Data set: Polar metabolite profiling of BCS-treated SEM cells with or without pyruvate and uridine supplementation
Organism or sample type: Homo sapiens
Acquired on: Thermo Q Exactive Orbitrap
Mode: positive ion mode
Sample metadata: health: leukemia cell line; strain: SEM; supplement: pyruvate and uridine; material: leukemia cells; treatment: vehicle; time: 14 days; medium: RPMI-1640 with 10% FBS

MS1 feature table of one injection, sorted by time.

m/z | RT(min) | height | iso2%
371.210 | 14.24 | 4.4e4 | -
828.585 | 14.24 | 4.1e4 | -
167.103 | 14.27 | 1.0e5 | -
381.218 | 14.27 | 4.1e4 | -
710.214 | 14.29 | 1.2e5 | -
73.064 | 14.29 | 4.9e4 | -
330.007 | 14.29 | 4.0e4 | -
218.186 | 14.32 | 1.7e5 | -
714.468 | 14.32 | 6.9e4 | -
72.081 | 14.34 | 2.4e5 | -
709.928 | 14.34 | 1.2e5 | -
857.461 | 14.37 | 4.0e4 | -
539.992 | 14.40 | 4.0e4 | -
428.034 | 14.40 | 4.0e4 | -
168.138 | 14.53 | 4.1e4 | -
709.641 | 14.58 | 4.2e4 | -
723.969 | 14.60 | 4.2e4 | -
189.134 | 14.66 | 1.3e5 | -
521.063 | 14.71 | 1.1e5 | -
234.133 | 14.91 | 1.5e5 | -
431.381 | 14.94 | 3.9e4 | -
172.133 | 15.02 | 1.7e5 | -
436.339 | 15.02 | 4.9e4 | -
296.044 | 15.04 | 4.9e4 | -
191.127 | 15.22 | 6.2e4 | -
257.932 | 15.25 | 1.2e5 | -
262.887 | 15.28 | 4.3e4 | -
456.936 | 15.33 | 1.3e5 | -
429.998 | 15.35 | 6.1e4 | -
116.045 | 15.41 | 6.2e4 | -
139.075 | 15.41 | 4.8e4 | -
193.143 | 15.51 | 9.7e4 | -
134.056 | 15.51 | 4.6e4 | -
241.154 | 15.66 | 6.2e4 | -
89.107 | 15.77 | 1.9e5 | -
190.049 | 15.77 | 6.7e4 | -
200.164 | 15.79 | 5.1e4 | -
798.991 | 15.90 | 7.6e4 | -
276.195 | 15.90 | 4.6e4 | -
180.044 | 16.03 | 5.7e4 | -
